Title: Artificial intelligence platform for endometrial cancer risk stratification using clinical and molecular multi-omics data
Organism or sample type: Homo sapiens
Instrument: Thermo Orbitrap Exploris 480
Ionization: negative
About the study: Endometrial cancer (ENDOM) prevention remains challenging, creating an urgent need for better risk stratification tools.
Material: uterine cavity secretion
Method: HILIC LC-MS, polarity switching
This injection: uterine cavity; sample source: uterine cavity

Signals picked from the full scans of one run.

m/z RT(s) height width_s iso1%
119.017 588 4.6e5 6 -
116.929 588 3.8e6 9 -
166.984 588 2.5e6 59 -
236.953 588 7.4e5 56 -
882.869 588 6.0e5 46 -
328.185 588 5.4e5 55 -
88.040 590 5.4e5 30 -
112.052 590 4.6e5 8 -
141.017 590 3.1e6 9 -
75.009 590 1.5e6 5 -
126.905 590 6.0e5 59 -
124.007 590 4.5e5 27 -
819.873 590 2.6e5 52 22
103.040 591 2.9e6 6 -
78.919 591 1.2e6 47 -
124.040 591 5.5e5 19 -
102.020 591 5.0e5 51 -
284.920 591 3.3e5 50 -
855.850 591 2.9e5 49 -
96.970 592 9.0e5 8 -
80.917 593 1.2e6 15 -
73.030 593 6.0e5 7 -
117.929 593 5.5e5 7 -
192.911 593 4.0e5 51 -
272.883 594 1.3e6 45 -
195.906 594 1.2e6 55 -
273.883 594 3.0e5 42 -
182.032 594 2.5e5 55 -
244.961 595 5.0e5 53 -
208.935 595 3.0e5 31 -
167.983 595 2.9e5 56 -
235.182 596 2.5e5 21 -
226.951 596 2.5e5 52 -
94.981 596 5.5e5 17 -
196.904 596 3.9e5 54 -
121.030 596 3.2e5 6 -
154.947 597 2.6e6 51 -
196.994 597 2.0e6 60 -
232.925 597 1.5e6 40 -
178.984 597 5.9e5 49 -
674.183 597 4.1e5 17 43
632.173 598 4.7e5 18 45
174.955 598 4.0e5 40 -
292.892 598 3.7e5 21 -
155.947 598 2.8e5 44 -
103.040 599 1.8e6 22 -
256.961 600 4.2e5 35 -
95.952 600 2.7e5 10 -
173.958 600 5.6e5 54 -
80.917 601 1.0e6 16 -
141.017 602 2.9e6 33 -
75.009 602 9.7e5 13 -
221.031 604 4.2e5 63 -
101.061 606 4.0e5 7 -
95.952 606 3.2e5 19 -
96.970 606 3.2e5 10 -
74.025 611 6.9e5 5 -
98.025 615 3.7e5 39 -
75.009 616 8.1e5 8 -
80.917 619 5.6e5 11 -
125.929 621 3.0e5 7 -
75.009 625 6.7e5 17 -
98.025 626 3.9e5 8 -
76.970 628 2.9e5 12 -
115.921 629 3.6e5 17 -
98.025 631 4.1e5 5 -
80.917 631 4.3e5 5 -
76.970 632 3.7e5 3 -
76.970 635 4.6e5 3 -
94.981 636 1.2e6 13 -
100.934 636 6.0e5 18 -
98.025 637 4.2e5 6 -
126.905 639 3.7e5 15 -
100.934 640 6.4e5 5 -
98.025 641 4.8e5 4 -
134.895 642 4.2e5 19 -
101.061 645 6.3e5 42 -
76.970 647 2.5e6 3 -
80.917 649 8.3e5 5 -
75.009 650 7.4e5 11 -
270.943 651 2.9e5 43 -
80.917 652 9.5e5 3 -
78.959 652 3.6e5 33 -
246.981 653 5.5e5 39 -
96.970 653 2.6e5 29 -
204.971 653 8.1e5 47 -
80.917 655 1.0e6 3 -
262.955 655 4.2e5 45 -
80.917 658 1.1e6 4 -
101.061 658 7.0e5 12 -
285.989 660 5.5e5 37 -
75.009 662 1.0e6 15 -
119.947 662 2.7e5 38 -
87.009 662 5.5e5 21 -
80.917 664 1.3e6 12 -
101.061 664 7.4e5 7 -
95.980 665 1.4e6 18 -
96.960 665 5.9e5 45 -
79.957 665 4.9e5 24 -
162.960 665 4.5e5 45 -
286.916 665 4.3e5 49 -
124.007 665 3.0e5 44 -
75.009 670 1.1e6 8 -
80.917 672 1.3e6 3 -
75.009 676 1.2e6 9 -
80.917 680 1.3e6 6 -
260.880 681 2.6e5 57 -
117.929 681 2.3e6 37 -
114.934 681 9.8e5 37 -
141.017 686 3.2e6 36 -
101.061 688 7.9e5 21 -
80.917 689 1.3e6 9 -
100.934 690 3.0e6 30 -
115.921 691 1.8e6 45 -
125.929 691 1.5e6 57 -
98.025 691 8.1e5 50 -
126.905 692 7.9e5 62 -
74.025 692 5.6e5 74 -
75.009 693 1.3e6 11 -
100.934 694 3.3e6 3 -
117.929 694 2.6e6 22 -
80.917 694 1.5e6 5 -
118.927 695 6.2e5 48 -
72.009 697 6.3e5 55 -
87.009 698 7.6e5 34 -
75.009 699 1.3e6 9 -
128.035 700 8.5e5 37 -
101.061 701 8.4e5 20 -
125.929 705 1.7e6 14 -
80.917 709 1.5e6 16 -
125.929 710 1.7e6 5 -
126.905 712 6.7e5 10 -
125.929 717 1.7e6 6 -
80.917 718 1.6e6 8 -
101.061 718 8.9e5 11 -
